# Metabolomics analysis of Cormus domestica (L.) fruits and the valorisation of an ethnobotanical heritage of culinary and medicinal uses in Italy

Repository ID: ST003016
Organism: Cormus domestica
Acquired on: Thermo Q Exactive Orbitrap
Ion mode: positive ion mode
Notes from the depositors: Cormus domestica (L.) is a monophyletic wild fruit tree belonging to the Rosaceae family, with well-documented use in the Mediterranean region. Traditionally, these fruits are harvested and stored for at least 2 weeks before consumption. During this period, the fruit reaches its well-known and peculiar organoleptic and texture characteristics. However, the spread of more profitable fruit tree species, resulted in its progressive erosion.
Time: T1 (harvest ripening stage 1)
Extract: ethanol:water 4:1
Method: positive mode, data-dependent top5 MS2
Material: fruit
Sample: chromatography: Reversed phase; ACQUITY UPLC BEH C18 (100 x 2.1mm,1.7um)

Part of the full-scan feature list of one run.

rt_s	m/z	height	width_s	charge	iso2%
368	248.1491	1.5e6	3	-	-
368	381.7264	1.2e6	3	-	-
368	384.2043	9.5e5	3	-	-
368	383.2040	5.4e5	19	-	-
369	357.1882	1.3e6	6	-	-
369	369.1882	1.2e6	11	-	-
369	197.0781	1.1e6	8	-	-
369	193.1199	5.3e5	4	-	-
369	228.2321	5.2e5	8	-	-
370	529.3897	1.0e6	3	-	-
370	385.1832	9.3e5	16	-	-
370	518.3987	8.5e5	3	-	-
370	540.3805	7.7e5	4	-	-
371	162.9915	1.5e6	31	-	-
371	453.2092	7.0e5	5	-	-
372	134.9963	5.4e6	35	-	-
372	129.0909	2.6e6	5	-	-
372	325.1621	2.5e6	11	1	-
372	183.1017	1.9e6	8	-	-
372	387.1989	1.3e6	4	-	-
372	205.0833	9.7e5	5	-	-
372	171.9790	8.8e5	245	-	-
372	355.1362	5.1e5	3	-	-
373	195.1379	5.6e6	4	1	-
373	213.1484	3.7e6	4	1	-
373	230.1749	3.0e6	3	-	-
373	258.2063	2.9e6	4	1	-
373	267.1202	2.7e6	6	-	-
373	167.1066	2.2e6	9	-	-
373	393.1881	9.4e5	4	-	-
373	397.2195	6.7e5	3	-	-
373	367.1725	6.6e5	21	-	-
373	311.1464	6.3e6	5	1	-
373	173.9848	3.2e6	11	-	-
373	323.1464	2.7e6	5	-	-
373	117.0909	1.1e6	4	-	-
373	145.0858	1.0e6	4	-	-
373	252.1804	9.4e5	3	-	-
373	334.2223	8.3e5	5	-	-
373	280.2118	8.2e5	3	-	-
374	191.1429	2.4e6	11	-	-
374	217.1433	2.0e6	5	-	-
374	203.1276	1.0e6	5	-	-
374	269.1358	9.3e5	7	-	-
374	189.1120	6.1e5	3	-	-
374	206.1386	5.8e5	4	-	-
374	306.1910	5.1e5	3	-	-
375	441.3433	3.6e6	3	-	-
375	253.1408	2.9e6	10	1	-
375	229.1407	2.1e6	4	-	-
375	403.7394	1.3e6	2	-	-
375	90.9766	1.1e6	44	-	-
375	143.0337	1.1e6	15	-	-
375	251.0889	7.7e5	4	-	-
376	287.1465	5.2e6	4	-	-
376	169.0858	3.0e6	6	-	-
376	337.1620	1.7e6	5	-	-
376	401.2143	1.2e6	12	-	-
376	277.1409	8.6e5	6	-	-
376	163.0389	8.3e5	6	-	-
376	207.1590	7.3e5	4	-	-
376	397.1832	7.0e5	22	-	-
376	217.0470	5.6e5	4	-	-
377	249.1096	3.4e6	4	-	-
377	251.1252	2.7e6	10	1	-
377	227.1277	1.9e6	8	-	-
377	293.1359	1.6e6	29	-	-
377	135.1167	1.4e6	4	-	-
377	350.2172	1.3e6	3	-	-
377	249.1460	1.1e6	3	-	-
377	395.2039	1.0e6	5	-	-
377	356.2540	9.6e5	3	-	-
377	171.1378	9.1e5	5	-	-
377	130.1225	5.3e5	9	-	-
377	221.1144	5.3e5	7	-	-
377	407.7922	4.3e6	3	-	-
377	417.1730	3.3e6	4	-	-
377	395.1910	1.6e6	3	-	-
377	279.1567	1.6e6	11	-	-
377	377.1804	1.1e6	6	-	-
377	241.1045	8.9e5	5	-	-
377	211.1691	7.3e5	5	-	-
378	306.2427	3.6e6	3	-	-
379	372.2141	5.8e6	4	2	-
379	77.9427	5.3e6	4	-	-
379	77.9414	3.9e6	5	-	-
379	382.7285	1.8e6	3	2	-
379	769.4804	1.2e6	3	-	-
379	366.2221	9.5e5	2	-	-
379	283.2826	8.5e5	16	-	-
380	368.2192	4.7e6	4	2	-
380	696.5382	4.6e6	3	1	-
380	373.2138	3.5e6	3	2	-
380	717.4672	3.4e6	4	1	-
380	724.5696	2.7e6	5	1	15
380	366.7145	2.4e6	3	-	-
380	85.0637	2.4e6	4	-	-
380	698.4857	2.3e6	3	2	-
380	370.7165	2.2e6	4	-	-
380	114.0913	2.1e6	4	-	-
380	369.2164	1.8e6	3	2	-
380	375.2412	1.5e6	3	-	-
380	763.4632	1.3e6	3	1	-
380	85.1890	8.6e5	3	-	-
380	370.2281	7.1e5	3	-	-
380	350.2692	6.9e5	4	-	-
380	405.2095	6.3e5	3	-	-
380	195.0655	5.6e5	43	-	-
380	361.2291	5.1e5	3	-	-
381	235.0939	5.4e6	4	-	-
381	213.1121	3.8e6	4	-	-
381	159.1167	3.8e6	6	1	-
381	167.1039	2.6e6	3	-	-
381	177.1273	2.4e6	7	1	-
381	230.1387	2.0e6	4	-	-
381	217.1198	1.8e6	6	-	-
381	75.4989	1.7e6	4	-	-
381	396.2352	1.6e6	5	2	-
381	145.1222	6.1e5	3	-	-
381	75.6103	6.0e5	3	-	-
381	404.7993	5.9e5	4	-	-
381	325.2273	4.3e6	3	1	-
381	332.2587	1.7e6	4	-	-
382	311.1464	3.9e6	5	-	-
382	133.0647	6.0e5	9	-	-
382	306.1911	5.5e5	7	-	-
382	221.1535	5.1e5	28	-	-
383	441.1729	5.9e6	3	1	-
383	153.1273	3.6e6	5	-	-
383	436.2175	3.4e6	3	1	-
383	281.1722	2.0e6	3	-	-
383	233.1146	1.6e6	4	-	-
383	211.1330	1.5e6	5	-	-
383	401.1803	1.2e6	3	-	-
383	115.0389	1.2e6	11	-	-
383	383.1689	1.1e6	4	-	-
383	419.1909	1.0e6	3	-	-
383	318.2274	6.9e5	5	-	-
384	337.1620	1.5e6	7	-	-
384	493.1338	1.2e6	3	-	-
384	192.1746	5.8e5	6	-	-
385	325.1621	1.5e6	15	1	-
385	515.1158	9.6e5	3	-	-
385	353.1569	5.8e5	19	-	-
385	305.1360	5.7e5	15	-	-
385	125.0388	2.8e6	16	-	-
385	209.0781	2.1e6	7	-	-
385	126.9814	2.0e6	137	-	-
385	281.1359	2.0e6	4	-	-
385	128.9796	1.1e6	128	-	-
385	244.2270	8.2e5	9	-	-
386	129.0521	4.6e6	15	-	-
386	209.1145	4.0e6	4	-	-
386	433.2042	2.2e6	4	-	-
386	487.2147	1.9e6	7	1	-
386	369.1882	1.9e6	14	1	-
386	207.0989	1.2e6	8	-	-
386	397.1831	1.1e6	13	1	-
386	155.1429	6.3e5	3	-	-
387	329.2433	1.3e6	3	-	-
387	265.1409	1.0e6	12	-	-
387	329.1934	7.8e5	7	-	-
387	255.1200	5.8e5	13	-	-
387	312.1498	5.3e5	11	-	-
387	379.1726	5.1e5	13	-	-
388	293.1359	3.4e6	7	1	-
388	323.1465	3.2e6	4	1	-
388	339.1414	2.4e6	6	1	-
388	271.1536	7.4e5	14	-	-
388	171.1019	6.5e5	14	-	-
388	334.1858	6.4e5	7	-	-
389	529.8817	6.4e6	3	2	-
389	211.0938	2.9e6	5	-	-
389	540.8727	2.8e6	3	2	-
389	181.1222	2.6e6	4	-	-
389	609.2305	2.2e6	2	-	-
389	453.1730	2.1e6	3	-	-
389	265.0230	1.9e6	16	-	-
389	346.2630	1.3e6	3	-	-
389	233.1169	1.1e6	4	-	-
389	115.0389	1.1e6	20	-	-
389	287.1020	1.1e6	4	-	-
389	283.1537	1.0e6	6	-	-
389	239.1622	1.0e6	15	-	-
389	203.1276	9.3e5	5	-	-
389	249.1459	9.1e5	5	-	-
389	163.1117	7.9e5	5	-	-
389	448.2175	7.0e5	3	-	-
389	399.1989	7.0e5	13	-	-
389	189.1120	6.8e5	5	-	-
390	395.1911	6.4e6	4	1	-
390	453.3434	5.8e6	3	2	-
390	464.3344	4.7e6	3	2	-
390	227.1277	4.1e6	6	1	-
390	377.1805	3.6e6	4	-	-
390	249.1096	2.7e6	8	1	-
390	412.2175	2.6e6	4	-	-
390	359.1699	2.4e6	4	-	-
390	441.1730	1.9e6	4	-	-
390	297.1674	1.4e6	6	-	-
390	231.0498	1.4e6	4	-	-
390	385.1832	1.3e6	13	-	-
390	433.1371	1.2e6	3	-	-
390	215.1280	8.7e5	4	-	-
390	387.1989	8.5e5	7	-	-
390	291.1566	7.5e5	10	-	-
390	288.9895	6.0e5	15	-	-
390	165.0881	6.0e5	5	-	-
390	339.1780	5.9e5	16	-	-
390	443.1892	5.3e5	6	-	-
390	153.1272	3.3e6	5	1	-
390	281.1723	1.9e6	6	-	-
390	353.1934	1.1e6	8	-	-
390	351.1777	9.0e5	15	-	-
390	143.0336	8.8e5	7	-	-
390	365.1570	6.8e5	15	-	-
390	247.1323	5.5e5	6	-	-
391	327.1413	1.8e6	5	1	-
391	283.1879	1.0e6	5	-	-
392	140.0681	9.9e5	14	-	-
392	211.1330	8.0e5	17	-	-
392	403.2301	7.3e5	5	-	-
393	134.9963	5.6e6	9	-	-
393	241.2034	1.3e6	3	-	-
393	313.1621	9.4e5	10	-	-
393	130.9650	5.1e5	20	-	-
394	159.0803	2.9e6	4	-	-
394	200.2007	6.0e5	4	-	-
394	297.1962	5.9e5	4	-	-
394	439.2300	5.0e5	13	-	-
394	295.1515	4.5e6	4	-	-
394	307.1514	2.4e6	6	1	-
394	381.1882	1.6e6	10	-	-
394	318.1910	1.6e6	3	-	-
394	90.9765	1.6e6	15	-	-
394	267.1201	1.2e6	8	-	-
394	302.1961	1.1e6	5	-	-
394	267.1587	1.1e6	6	-	-
394	293.1722	9.4e5	6	-	-
394	309.1672	9.3e5	15	-	-
394	143.0336	9.1e5	15	-	-
394	346.2223	8.9e5	5	-	-
394	367.1726	8.7e5	14	-	-
394	330.2273	6.3e5	5	-	-
394	365.1933	5.8e5	6	-	-
395	247.0625	6.6e6	4	-	-
395	259.0525	3.4e6	4	-	-
395	576.4093	3.1e6	3	-	-
395	254.0572	2.7e6	4	-	-
395	247.1388	2.4e6	4	-	-
395	213.1460	2.0e6	3	-	-
395	215.1126	1.7e6	4	-	-
395	249.0630	1.5e6	3	-	-
395	278.0810	1.3e6	3	-	-
395	355.1725	9.7e5	3	-	-
395	144.1382	7.0e5	7	-	-
396	249.1008	3.5e6	3	-	-
396	147.1377	1.6e6	3	-	-
396	83.0854	1.4e6	6	-	-
396	256.0548	1.2e6	3	-	-
396	360.2892	1.1e6	4	-	-
396	201.1483	8.9e5	8	-	-
396	70.0732	7.9e5	3	-	-
396	279.0892	6.5e5	3	-	-
397	809.6221	6.0e6	3	1	-
397	397.3308	3.1e6	3	-	-
397	88.0635	2.5e6	3	-	-
397	452.7765	2.2e6	5	2	-
397	811.5692	2.0e6	3	2	-
397	449.7676	1.6e6	5	2	-
397	419.1896	1.4e6	3	-	-
397	431.7829	1.2e6	3	2	-
397	422.7614	7.8e5	3	-	-
397	461.7522	5.9e5	4	-	-
397	483.7624	5.4e5	4	-	-
398	424.7615	5.6e6	4	2	-
398	429.7558	4.8e6	3	2	-
398	90.5059	3.4e6	4	-	-
398	90.5077	3.2e6	4	-	-
398	99.1991	3.1e6	3	-	-
398	830.5508	2.8e6	3	1	-
398	427.2582	2.6e6	3	-	-
398	419.3296	1.9e6	4	2	-
398	135.1167	1.8e6	6	-	-
398	426.7711	1.6e6	4	2	-
398	423.2588	1.6e6	4	-	-
398	90.6192	1.4e6	4	-	-
398	90.6174	1.3e6	4	-	-
398	88.1767	1.2e6	3	-	-
398	439.2689	1.1e6	3	2	-
398	99.3245	1.1e6	3	-	-
398	88.1750	1.1e6	3	-	-
398	882.5647	9.6e5	3	-	-
398	876.5468	6.6e5	3	-	-
398	457.7542	5.4e5	3	-	-
398	575.4327	4.1e6	3	2	-
398	353.1452	2.2e6	3	1	-
398	837.6529	1.4e6	5	1	-
398	430.3218	1.3e6	4	2	-
398	586.9244	5.6e5	3	-	-
398	151.0753	5.1e5	28	-	-
399	209.1534	3.3e6	4	-	-
399	231.1354	1.7e6	4	-	-
399	191.1429	1.4e6	4	-	-
399	340.2595	1.2e6	4	-	-
399	277.1283	8.2e5	3	-	-
399	387.1991	7.0e5	3	-	-
399	141.1272	5.1e5	6	-	-
400	509.8855	3.9e6	3	2	-
400	299.1101	2.8e6	3	-	-
400	301.1628	2.4e6	4	-	-
400	520.8763	2.4e6	4	2	-
400	403.2297	9.9e5	3	-	-
400	469.2767	7.7e5	3	-	-
401	253.1408	3.5e6	4	-	-
401	269.1357	2.2e6	5	-	-
401	355.1725	1.6e6	3	-	-
401	213.1484	1.6e6	4	-	-
401	197.1144	1.2e6	8	-	-
401	327.1778	1.1e6	11	-	-
401	609.2302	1.0e6	3	-	-
401	165.0910	1.0e6	5	-	-
401	211.0936	9.8e5	12	-	-
401	279.1202	8.5e5	6	-	-
401	395.7932	7.3e5	4	2	-
402	207.1353	5.0e6	3	-	-
402	185.1535	2.2e6	4	-	-
402	167.1429	2.2e6	4	-	-
402	237.1095	1.5e6	5	-	-
402	263.1253	1.3e6	6	-	-
402	351.1777	9.8e5	11	-	-
402	321.1672	9.2e5	10	-	-
402	117.0909	1.3e6	33	-	-
403	316.2118	6.6e5	6	-	-
403	309.2270	6.1e5	9	-	-
404	368.1914	5.4e6	3	-	-
404	293.1359	3.5e6	5	1	-
404	323.1464	3.2e6	7	1	-
404	231.0499	2.9e6	3	-	-
404	331.2089	1.8e6	8	1	-
404	381.1881	1.5e6	11	1	-
404	339.1413	1.5e6	4	-	-
404	325.1621	1.5e6	7	-	-
404	367.1725	1.1e6	11	-	-
404	397.1831	8.8e5	9	-	-
404	389.1110	7.5e5	3	-	-
404	350.2172	7.1e5	6	-	-
404	318.1910	6.3e5	4	-	-
404	346.2222	6.1e5	5	-	-
404	395.1287	5.9e5	3	-	-
404	209.0780	5.6e5	9	-	-
404	333.1542	5.1e5	3	-	-
405	327.1413	5.2e6	6	1	-
405	140.0681	1.0e6	9	-	-
405	219.0263	9.7e5	9	-	-
406	279.1566	2.4e6	5	-	-
406	343.1154	6.5e5	4	-	-
407	311.1464	2.1e6	6	1	-
407	631.9748	1.2e6	4	-	-
407	642.9656	9.5e5	3	-	-
407	167.1429	3.5e6	4	-	-
407	185.1535	3.1e6	4	-	-
407	289.1409	7.2e5	6	-	-
407	487.2148	6.2e5	3	-	-
408	129.0521	4.4e6	11	1	-
408	277.1409	4.1e6	4	1	-
408	566.4272	2.2e6	3	-	-
408	577.4182	2.1e6	2	-	-
408	239.1620	2.1e6	5	-	-
408	369.1880	2.0e6	6	1	-
408	135.9817	1.1e6	122	-	-
408	236.1675	1.0e6	50	-	-
408	115.0388	9.6e5	9	-	-
408	300.2169	5.6e5	3	-	-
408	246.2426	5.0e5	9	-	-
409	134.9963	5.7e6	22	-	-
409	173.9847	3.9e6	24	-	-
409	195.0989	3.7e6	4	-	-
409	155.1065	3.6e6	5	1	-
409	367.1361	2.9e6	3	-	-
409	453.2091	2.4e6	3	-	-
409	158.1538	2.1e6	5	-	-
409	137.0960	1.5e6	7	-	-
409	320.2582	1.3e6	3	-	-
409	157.0860	6.5e5	18	-	-
409	241.1044	5.2e5	8	-	-
410	295.1516	6.1e6	4	1	-
410	255.1589	1.3e6	6	-	-
410	285.1309	6.8e5	5	-	-
410	184.1331	5.9e5	4	-	-
410	318.2274	5.5e5	6	-	-
411	334.2593	1.9e6	3	2	-
411	486.8633	1.7e6	5	2	-
411	332.2583	1.7e6	3	-	-
411	143.0336	1.2e6	9	-	-
411	540.3039	8.1e5	4	-	-
411	484.2999	6.3e6	3	2	-
411	480.3027	5.8e6	3	2	-
411	485.2991	4.2e6	3	2	-
411	486.2982	2.7e6	3	2	-
